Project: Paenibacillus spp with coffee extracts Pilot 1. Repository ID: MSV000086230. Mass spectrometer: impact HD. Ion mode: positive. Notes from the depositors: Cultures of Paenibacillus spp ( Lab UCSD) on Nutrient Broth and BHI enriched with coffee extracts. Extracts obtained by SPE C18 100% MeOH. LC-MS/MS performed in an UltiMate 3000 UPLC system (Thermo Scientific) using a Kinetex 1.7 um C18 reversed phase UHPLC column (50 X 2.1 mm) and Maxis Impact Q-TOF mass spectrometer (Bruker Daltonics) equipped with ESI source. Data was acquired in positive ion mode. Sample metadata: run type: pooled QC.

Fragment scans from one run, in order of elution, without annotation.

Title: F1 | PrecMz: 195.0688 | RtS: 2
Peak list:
(70.031 10)
(72.904 10)
(83.029 18)
(110.044 37)
(123.017 33)
(132.933 15)
(138.042 100)
(150.946 15)
(154.051 8)
(195.069 17)
END

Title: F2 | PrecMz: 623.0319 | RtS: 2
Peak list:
(331.944 14)
(393.964 24)
(413.971 15)
(415.967 14)
(455.983 22)
(475.990 24)
(477.985 37)
(540.004 100)
(558.015 34)
(623.031 79)
END

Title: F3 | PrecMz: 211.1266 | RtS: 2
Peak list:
(70.032 55)
(86.066 18)
(98.030 61)
(114.063 37)
(132.932 21)
(138.104 93)
(154.052 100)
(155.133 14)
(183.130 33)
(211.127 64)
END

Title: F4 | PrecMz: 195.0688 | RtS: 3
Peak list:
(83.029 8)
(109.012 6)
(110.044 27)
(123.017 17)
(132.933 9)
(138.042 100)
(139.043 4)
(150.945 11)
(154.051 8)
(195.069 24)
END

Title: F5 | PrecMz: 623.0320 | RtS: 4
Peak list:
(331.944 13)
(393.963 24)
(413.971 15)
(415.967 12)
(455.983 19)
(475.990 23)
(477.986 38)
(540.004 100)
(558.014 32)
(623.032 82)
END

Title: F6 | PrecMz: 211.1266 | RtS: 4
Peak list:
(70.031 73)
(72.011 10)
(98.031 42)
(114.065 27)
(138.104 95)
(153.043 14)
(154.051 100)
(155.131 20)
(183.129 37)
(211.127 96)
END

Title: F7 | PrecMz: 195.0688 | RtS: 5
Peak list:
(83.029 8)
(109.011 6)
(110.044 28)
(123.017 20)
(132.933 8)
(138.042 100)
(139.045 5)
(150.946 8)
(154.051 6)
(195.069 24)
END

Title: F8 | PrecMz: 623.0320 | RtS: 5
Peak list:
(331.944 13)
(393.964 24)
(413.971 14)
(415.967 13)
(455.983 19)
(475.990 24)
(477.986 37)
(540.004 100)
(558.016 32)
(623.031 84)
END

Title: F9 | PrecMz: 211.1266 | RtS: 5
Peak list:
(70.032 58)
(86.066 23)
(98.031 44)
(114.064 38)
(138.103 96)
(153.043 21)
(154.051 100)
(155.133 19)
(183.129 31)
(211.127 89)
END

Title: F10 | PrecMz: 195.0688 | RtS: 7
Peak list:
(83.029 7)
(109.011 4)
(110.043 27)
(123.017 16)
(132.934 10)
(138.042 100)
(139.044 5)
(150.945 8)
(154.050 5)
(195.069 22)
END

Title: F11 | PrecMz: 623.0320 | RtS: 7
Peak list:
(331.944 14)
(393.963 26)
(413.971 15)
(415.966 15)
(455.983 21)
(475.989 23)
(477.985 36)
(540.003 100)
(558.015 32)
(623.032 79)
END

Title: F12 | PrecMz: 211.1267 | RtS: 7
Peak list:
(70.032 81)
(98.031 39)
(114.064 52)
(132.933 15)
(138.103 95)
(150.946 14)
(153.044 20)
(154.051 100)
(183.129 27)
(211.126 76)
END

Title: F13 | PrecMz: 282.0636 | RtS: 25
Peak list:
(98.947 7)
(110.042 6)
(182.040 40)
(195.067 8)
(210.037 47)
(210.074 35)
(211.077 8)
(238.070 100)
(239.074 9)
(282.063 18)
END

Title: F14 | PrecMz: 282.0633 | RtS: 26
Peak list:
(98.947 12)
(110.043 6)
(182.040 40)
(195.069 5)
(210.037 58)
(210.074 45)
(211.040 6)
(238.071 100)
(239.075 9)
(282.062 14)
END

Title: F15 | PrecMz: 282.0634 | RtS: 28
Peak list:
(98.946 9)
(110.043 6)
(182.040 39)
(183.043 6)
(210.038 53)
(210.074 43)
(211.040 6)
(238.071 100)
(239.075 11)
(282.063 26)
END

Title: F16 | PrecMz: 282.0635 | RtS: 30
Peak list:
(98.947 13)
(116.958 6)
(182.040 42)
(210.037 67)
(210.074 36)
(211.041 7)
(211.075 5)
(238.070 100)
(239.072 12)
(282.063 21)
END

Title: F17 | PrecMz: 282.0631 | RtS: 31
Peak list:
(98.946 12)
(182.041 56)
(183.043 6)
(195.065 5)
(210.037 43)
(210.074 48)
(211.041 6)
(238.070 100)
(239.074 15)
(282.062 22)
END

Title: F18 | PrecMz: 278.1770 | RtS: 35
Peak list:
(98.946 100)
(116.959 40)
(134.972 12)
(152.986 11)
(182.039 25)
(191.067 18)
(205.082 10)
(210.038 29)
(210.073 25)
(238.071 42)
END

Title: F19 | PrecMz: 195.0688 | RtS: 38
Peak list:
(83.029 8)
(109.011 5)
(110.043 28)
(123.017 17)
(132.934 11)
(138.042 100)
(139.045 5)
(150.946 7)
(154.051 9)
(195.068 25)
END

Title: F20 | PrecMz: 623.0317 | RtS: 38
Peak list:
(331.944 12)
(393.964 23)
(413.971 15)
(415.966 15)
(455.982 19)
(475.990 22)
(477.985 38)
(540.004 100)
(558.015 32)
(623.031 83)
END

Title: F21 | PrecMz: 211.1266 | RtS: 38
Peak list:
(70.032 95)
(98.030 50)
(112.000 15)
(114.063 34)
(132.933 15)
(138.103 79)
(153.044 22)
(154.051 100)
(183.129 28)
(211.126 78)
END

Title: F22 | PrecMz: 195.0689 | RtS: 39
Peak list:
(83.029 8)
(109.012 6)
(110.043 30)
(123.016 18)
(132.934 10)
(138.042 100)
(139.044 5)
(150.946 8)
(154.051 5)
(195.068 24)
END

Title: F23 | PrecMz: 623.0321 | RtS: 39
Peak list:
(331.945 13)
(393.964 26)
(413.971 16)
(415.967 15)
(455.984 20)
(475.989 23)
(477.985 37)
(540.004 100)
(558.015 34)
(623.031 81)
END

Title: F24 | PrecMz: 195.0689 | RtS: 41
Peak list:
(83.029 10)
(109.012 4)
(110.044 27)
(123.017 16)
(132.934 8)
(138.042 100)
(139.044 4)
(150.946 8)
(154.050 7)
(195.069 22)
END

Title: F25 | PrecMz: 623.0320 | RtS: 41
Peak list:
(331.944 15)
(393.963 25)
(413.971 16)
(415.966 15)
(455.983 22)
(475.989 22)
(477.985 39)
(540.004 100)
(558.015 34)
(623.031 85)
END

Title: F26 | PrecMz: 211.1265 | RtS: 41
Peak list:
(70.032 60)
(72.011 17)
(86.066 17)
(98.030 31)
(114.065 24)
(138.103 73)
(154.051 100)
(155.131 15)
(183.128 29)
(211.126 57)
END

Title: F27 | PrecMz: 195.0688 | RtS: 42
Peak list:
(83.029 8)
(109.012 5)
(110.044 29)
(123.017 15)
(132.933 8)
(138.042 100)
(150.946 8)
(154.051 7)
(195.068 25)
END

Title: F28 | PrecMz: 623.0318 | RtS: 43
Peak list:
(331.944 13)
(393.964 26)
(413.970 15)
(415.966 15)
(455.983 20)
(475.990 22)
(477.985 40)
(540.004 100)
(558.014 34)
(623.032 86)
END

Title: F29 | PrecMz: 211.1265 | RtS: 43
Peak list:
(70.032 69)
(98.031 45)
(114.064 32)
(138.103 79)
(153.043 21)
(154.051 100)
(155.058 11)
(183.129 36)
(194.099 11)
(211.127 69)
END

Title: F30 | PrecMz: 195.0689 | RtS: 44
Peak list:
(83.029 8)
(98.031 4)
(109.012 5)
(110.044 29)
(123.017 18)
(132.933 9)
(138.042 100)
(150.946 9)
(154.050 6)
(195.068 24)
END

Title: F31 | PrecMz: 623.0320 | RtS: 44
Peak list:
(331.944 13)
(393.964 24)
(413.971 15)
(415.966 15)
(455.983 20)
(475.989 25)
(477.986 36)
(540.004 100)
(558.015 35)
(623.032 82)
END

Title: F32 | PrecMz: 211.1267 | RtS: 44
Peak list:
(70.031 86)
(86.066 19)
(98.031 49)
(114.063 25)
(138.103 85)
(153.045 15)
(154.051 100)
(155.132 14)
(183.128 32)
(211.127 75)
END

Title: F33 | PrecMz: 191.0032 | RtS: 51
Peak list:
(70.925 6)
(83.031 6)
(90.917 8)
(98.945 31)
(110.043 25)
(116.959 9)
(123.015 17)
(130.980 6)
(132.934 10)
(138.042 100)
END

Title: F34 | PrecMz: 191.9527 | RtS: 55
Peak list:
(83.029 5)
(110.044 24)
(123.017 11)
(138.042 100)
END

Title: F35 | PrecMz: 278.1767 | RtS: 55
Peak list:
(98.946 100)
(116.960 66)
(134.972 30)
(182.038 15)
(191.065 14)
(195.068 22)
(210.038 15)
(210.074 15)
(218.090 16)
(238.072 20)
END

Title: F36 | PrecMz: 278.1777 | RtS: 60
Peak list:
(98.946 100)
(116.959 46)
(117.043 11)
(134.972 15)
(150.945 9)
(152.986 13)
(191.066 11)
(205.081 11)
(218.093 10)
(233.117 8)
END

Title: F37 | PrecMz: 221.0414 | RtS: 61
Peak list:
(98.946 100)
(107.033 13)
(108.040 35)
(116.959 52)
(134.972 21)
(152.985 11)
(170.051 4)
(185.062 29)
(186.070 28)
END

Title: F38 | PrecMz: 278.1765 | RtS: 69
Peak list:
(98.946 100)
(116.959 44)
(134.972 19)
(150.945 10)
(176.987 9)
(191.065 13)
(205.084 11)
(218.091 15)
(233.120 14)
(238.070 11)
END

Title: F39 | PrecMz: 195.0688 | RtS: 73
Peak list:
(83.029 9)
(109.012 5)
(110.044 29)
(123.017 19)
(132.933 10)
(138.042 100)
(150.945 8)
(154.050 6)
(195.068 22)
END

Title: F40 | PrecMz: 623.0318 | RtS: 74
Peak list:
(331.944 13)
(393.964 24)
(413.970 16)
(415.967 15)
(455.984 21)
(475.990 24)
(477.985 41)
(540.004 100)
(558.015 33)
(623.032 84)
END

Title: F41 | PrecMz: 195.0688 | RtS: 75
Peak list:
(70.032 5)
(83.029 8)
(109.012 6)
(110.043 25)
(123.016 19)
(132.934 8)
(138.042 100)
(150.945 7)
(154.050 6)
(195.069 21)
END

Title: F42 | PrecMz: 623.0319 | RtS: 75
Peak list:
(331.944 13)
(393.963 24)
(413.971 17)
(415.966 15)
(455.983 21)
(475.990 23)
(477.985 39)
(540.004 100)
(558.015 33)
(623.032 76)
END

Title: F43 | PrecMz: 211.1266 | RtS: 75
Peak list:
(70.032 77)
(86.065 35)
(98.031 55)
(114.064 31)
(132.934 20)
(138.103 97)
(150.945 18)
(154.051 100)
(183.129 53)
(211.125 93)
END

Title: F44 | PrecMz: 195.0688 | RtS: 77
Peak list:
(83.029 10)
(109.012 5)
(110.044 27)
(123.016 18)
(132.933 7)
(138.042 100)
(139.045 6)
(150.945 10)
(154.051 6)
(195.068 24)
END

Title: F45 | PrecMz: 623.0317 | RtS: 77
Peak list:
(331.943 14)
(393.963 23)
(413.971 16)
(415.965 14)
(455.983 20)
(475.990 23)
(477.985 38)
(540.003 100)
(558.014 33)
(623.032 80)
END

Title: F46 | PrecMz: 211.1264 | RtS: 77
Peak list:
(70.032 61)
(72.013 21)
(86.066 17)
(98.032 28)
(114.063 34)
(138.104 100)
(154.050 97)
(155.131 22)
(183.129 45)
(211.125 54)
END

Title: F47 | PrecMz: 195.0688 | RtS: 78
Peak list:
(83.029 8)
(109.012 4)
(110.043 30)
(123.017 19)
(132.933 9)
(138.042 100)
(139.045 4)
(150.946 9)
(154.051 7)
(195.069 27)
END

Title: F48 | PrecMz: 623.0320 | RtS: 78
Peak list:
(331.944 12)
(393.963 23)
(413.971 14)
(415.967 14)
(455.983 20)
(475.990 22)
(477.985 39)
(540.003 100)
(558.015 34)
(623.031 83)
END

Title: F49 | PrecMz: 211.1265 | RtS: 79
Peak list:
(70.032 65)
(86.066 18)
(98.030 52)
(114.063 27)
(138.102 82)
(153.044 16)
(154.051 100)
(155.132 24)
(183.130 49)
(211.125 74)
END

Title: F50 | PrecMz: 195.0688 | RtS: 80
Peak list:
(83.029 9)
(110.043 30)
(123.017 20)
(132.934 10)
(138.042 100)
(150.945 6)
(154.051 6)
(195.069 22)
END

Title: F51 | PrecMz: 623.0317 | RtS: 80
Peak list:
(331.943 14)
(393.964 25)
(413.970 15)
(415.965 13)
(455.983 19)
(475.988 22)
(477.985 35)
(540.004 100)
(558.015 30)
(623.031 80)
END

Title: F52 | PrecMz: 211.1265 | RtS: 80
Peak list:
(70.032 65)
(86.065 20)
(98.030 38)
(114.065 51)
(132.934 17)
(138.103 74)
(154.051 100)
(155.131 21)
(183.129 34)
(211.126 78)
END

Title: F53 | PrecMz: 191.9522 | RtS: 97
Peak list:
(110.043 22)
(123.016 11)
(138.042 100)
END

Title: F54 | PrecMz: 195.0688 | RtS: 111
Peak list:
(83.029 9)
(110.044 25)
(123.016 18)
(132.933 7)
(138.042 100)
(139.044 6)
(150.946 8)
(154.051 6)
(195.068 23)
END

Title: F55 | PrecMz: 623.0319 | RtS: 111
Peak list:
(331.944 12)
(393.964 25)
(413.971 15)
(415.966 13)
(455.983 20)
(475.990 21)
(477.986 36)
(540.004 100)
(558.015 32)
(623.032 80)
END

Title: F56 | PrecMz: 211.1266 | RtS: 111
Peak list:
(70.032 53)
(86.066 27)
(98.031 50)
(114.064 32)
(132.934 15)
(138.103 61)
(153.043 27)
(154.051 100)
(183.128 29)
(211.127 76)
END

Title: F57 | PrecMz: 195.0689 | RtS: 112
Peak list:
(70.032 5)
(83.029 7)
(109.012 6)
(110.044 31)
(123.016 18)
(132.933 9)
(138.042 100)
(150.946 8)
(154.050 6)
(195.069 24)
END

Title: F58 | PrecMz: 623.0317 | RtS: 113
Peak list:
(331.944 13)
(393.963 26)
(413.970 17)
(415.967 14)
(455.983 23)
(475.989 24)
(477.985 38)
(540.004 100)
(558.015 33)
(623.032 85)
END

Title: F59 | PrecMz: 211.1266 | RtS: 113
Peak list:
(70.032 58)
(86.066 16)
(98.030 33)
(114.064 27)
(138.103 89)
(150.946 15)
(154.051 100)
(155.131 17)
(183.130 25)
(211.126 77)
END

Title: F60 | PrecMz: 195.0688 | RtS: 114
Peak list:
(83.029 9)
(109.012 6)
(110.043 29)
(123.016 17)
(132.933 7)
(138.042 100)
(139.044 5)
(150.946 8)
(154.051 6)
(195.068 24)
END

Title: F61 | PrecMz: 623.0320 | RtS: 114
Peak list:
(331.944 14)
(393.964 25)
(413.970 16)
(415.968 15)
(455.982 21)
(475.990 23)
(477.986 38)
(540.004 100)
(558.016 33)
(623.031 84)
END

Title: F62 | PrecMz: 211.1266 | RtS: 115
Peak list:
(70.032 75)
(86.065 20)
(98.031 56)
(114.065 24)
(138.103 68)
(153.043 19)
(154.051 100)
(155.130 24)
(183.130 44)
(211.127 68)
END

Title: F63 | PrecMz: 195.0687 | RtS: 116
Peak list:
(83.029 8)
(110.043 29)
(123.017 19)
(132.934 9)
(138.042 100)
(139.044 6)
(150.946 8)
(154.051 6)
(195.068 24)
END

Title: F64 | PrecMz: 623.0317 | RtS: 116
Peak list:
(331.944 14)
(393.964 24)
(413.971 16)
(415.967 13)
(455.983 21)
(475.990 22)
(477.985 37)
(540.004 100)
(558.015 33)
(623.031 82)
END

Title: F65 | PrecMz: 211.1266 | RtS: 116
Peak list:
(70.032 81)
(86.067 27)
(98.031 55)
(114.063 48)
(138.103 96)
(153.043 23)
(154.051 100)
(155.131 25)
(183.128 34)
(211.126 84)
END

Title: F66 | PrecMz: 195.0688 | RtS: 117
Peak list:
(83.028 9)
(109.011 4)
(110.044 31)
(123.016 19)
(132.933 9)
(138.042 100)
(150.946 8)
(154.051 7)
(195.069 23)
END

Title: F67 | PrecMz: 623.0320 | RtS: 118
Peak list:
(331.943 12)
(393.963 24)
(413.971 16)
(415.966 14)
(455.982 22)
(475.989 21)
(477.985 37)
(540.004 100)
(558.014 30)
(623.031 79)
END

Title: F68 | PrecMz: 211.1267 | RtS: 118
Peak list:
(70.032 68)
(86.066 21)
(98.030 39)
(114.064 35)
(132.934 15)
(138.103 79)
(153.044 20)
(154.051 100)
(183.129 33)
(211.126 57)
END

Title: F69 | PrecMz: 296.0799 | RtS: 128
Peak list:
(98.947 19)
(116.960 11)
(132.932 9)
(150.946 12)
(168.059 16)
(211.128 9)
(236.054 55)
(237.058 7)
(268.046 22)
(296.079 100)
END

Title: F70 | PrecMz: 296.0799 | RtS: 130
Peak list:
(98.946 25)
(116.960 14)
(168.059 14)
(180.060 5)
(200.054 8)
(236.055 49)
(237.057 6)
(268.046 23)
(268.086 7)
(296.079 100)
END

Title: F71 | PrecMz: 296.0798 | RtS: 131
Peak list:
(98.946 28)
(116.959 15)
(168.062 11)
(200.053 9)
(236.054 37)
(240.050 8)
(268.045 25)
(268.083 17)
(269.051 8)
(296.080 100)
END

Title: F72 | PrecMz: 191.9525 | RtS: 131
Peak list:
(83.029 5)
(110.044 21)
(123.016 13)
(138.042 100)
END

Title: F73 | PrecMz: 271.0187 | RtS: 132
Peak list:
(65.006 4)
(92.020 55)
(108.016 100)
(109.019 4)
(110.033 9)
(116.000 11)
(116.959 4)
(155.989 65)
(195.067 8)
(211.126 21)
END

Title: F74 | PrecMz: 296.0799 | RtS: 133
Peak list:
(98.947 11)
(168.059 9)
(180.062 10)
(200.052 8)
(236.055 35)
(237.057 8)
(240.049 11)
(268.047 27)
(268.083 6)
(296.079 100)
END

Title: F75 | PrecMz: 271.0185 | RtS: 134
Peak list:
(65.005 5)
(92.020 53)
(108.016 100)
(109.020 5)
(110.032 7)
(116.001 12)
(155.989 54)
(211.125 4)
END

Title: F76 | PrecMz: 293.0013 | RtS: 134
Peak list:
(98.946 93)
(116.958 37)
(132.934 35)
(168.060 49)
(180.059 21)
(200.054 31)
(236.056 100)
(240.048 26)
(268.046 95)
(268.083 32)
END

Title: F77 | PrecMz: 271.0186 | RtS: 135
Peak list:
(65.005 8)
(92.019 53)
(108.016 100)
(109.020 5)
(110.032 7)
(116.000 12)
(155.989 58)
END

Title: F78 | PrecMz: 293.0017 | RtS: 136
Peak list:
(98.946 45)
(110.042 13)
(116.958 39)
(150.946 17)
(168.058 19)
(195.070 18)
(200.052 18)
(236.056 100)
(268.047 62)
(269.052 13)
END

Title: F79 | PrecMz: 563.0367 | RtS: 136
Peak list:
(155.988 8)
(271.018 6)
(293.001 100)
(294.003 14)
(295.001 12)
(296.079 7)
(308.968 7)
(311.013 5)
(344.991 12)
(363.001 12)
END

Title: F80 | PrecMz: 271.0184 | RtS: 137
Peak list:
(65.005 7)
(92.019 53)
(108.016 100)
(109.020 6)
(110.032 7)
(116.001 13)
(155.989 53)
END

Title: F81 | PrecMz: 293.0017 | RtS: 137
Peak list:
(98.945 59)
(110.044 19)
(116.960 26)
(132.933 26)
(168.061 26)
(195.069 18)
(200.051 21)
(236.055 100)
(268.046 75)
(268.084 25)
END

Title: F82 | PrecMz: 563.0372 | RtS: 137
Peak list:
(155.988 13)
(271.019 6)
(293.002 100)
(294.005 12)
(294.997 14)
(344.991 9)
(363.002 16)
END

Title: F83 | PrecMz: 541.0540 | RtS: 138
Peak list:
(108.016 13)
(155.989 100)
(156.992 9)
(157.985 4)
(271.018 54)
(272.021 9)
(273.015 5)
END

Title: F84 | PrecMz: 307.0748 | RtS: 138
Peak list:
(120.018 48)
(123.053 62)
(124.061 100)
(136.015 48)
(183.987 48)
(186.014 44)
(204.025 58)
(213.095 27)
(241.094 70)
(307.074 54)
END

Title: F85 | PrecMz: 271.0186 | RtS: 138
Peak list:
(65.005 7)
(92.019 56)
(108.016 100)
(109.020 5)
(110.032 7)
(116.001 11)
(155.989 51)
END

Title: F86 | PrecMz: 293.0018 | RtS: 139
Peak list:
(98.947 64)
(116.962 30)
(138.042 16)
(168.058 28)
(180.059 26)
(195.070 18)
(200.053 21)
(236.055 100)
(268.046 71)
(268.080 19)
END

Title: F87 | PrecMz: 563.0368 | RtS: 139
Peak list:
(155.989 10)
(271.018 12)
(293.002 100)
(294.006 16)
(294.997 11)
(308.965 7)
(311.015 7)
(326.978 7)
(344.991 10)
(363.000 20)
END

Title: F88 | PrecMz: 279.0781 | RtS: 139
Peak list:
(92.019 26)
(98.946 11)
(108.017 59)
(122.045 7)
(124.061 100)
(155.989 36)
(186.013 25)
(204.025 51)
(213.095 20)
(279.077 8)
END

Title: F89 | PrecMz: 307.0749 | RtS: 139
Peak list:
(98.946 30)
(120.018 54)
(123.053 65)
(124.061 100)
(136.015 43)
(183.986 51)
(186.013 48)
(204.026 54)
(241.093 73)
(307.074 53)
END

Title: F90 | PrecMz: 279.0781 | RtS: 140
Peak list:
(92.019 26)
(108.017 65)
(122.045 9)
(124.061 100)
(125.064 6)
(155.989 38)
(186.014 23)
(204.026 46)
(213.096 20)
(279.078 9)
END

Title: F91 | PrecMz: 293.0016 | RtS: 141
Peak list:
(98.946 65)
(116.959 14)
(168.058 20)
(180.061 17)
(195.068 46)
(200.052 14)
(236.055 100)
(237.059 24)
(268.049 73)
(268.086 35)
END

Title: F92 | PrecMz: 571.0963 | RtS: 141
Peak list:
(293.001 15)
(296.082 5)
(301.061 100)
(302.063 18)
(303.059 7)
END

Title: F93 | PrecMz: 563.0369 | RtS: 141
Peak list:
(155.988 27)
(204.026 13)
(271.018 14)
(279.076 20)
(293.002 100)
(294.007 19)
(296.082 19)
(326.978 14)
(344.991 41)
(363.002 53)
END

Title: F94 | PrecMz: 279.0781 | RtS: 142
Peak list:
(92.019 29)
(95.031 6)
(108.016 65)
(122.045 8)
(124.061 100)
(155.989 32)
(186.013 22)
(204.025 41)
(213.096 19)
(279.078 6)
END

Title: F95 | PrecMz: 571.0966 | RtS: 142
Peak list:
(279.078 8)
(293.001 16)
(301.061 100)
(302.063 18)
(303.058 5)
(363.003 4)
END

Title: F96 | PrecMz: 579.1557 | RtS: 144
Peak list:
(301.061 100)
(302.064 17)
(303.059 5)
(307.075 11)
END

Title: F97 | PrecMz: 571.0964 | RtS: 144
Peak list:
(279.077 8)
(293.001 14)
(296.082 4)
(301.061 100)
(302.064 18)
(303.058 6)
(363.000 5)
END

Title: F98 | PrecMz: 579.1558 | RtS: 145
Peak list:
(301.061 100)
(302.064 18)
(303.060 6)
(307.074 18)
END

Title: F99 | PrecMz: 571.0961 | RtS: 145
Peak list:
(279.078 9)
(293.002 16)
(301.061 100)
(302.064 15)
(363.003 4)
END

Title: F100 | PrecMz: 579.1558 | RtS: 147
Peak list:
(301.061 100)
(302.064 18)
(303.058 6)
(307.074 35)
(308.077 5)
END
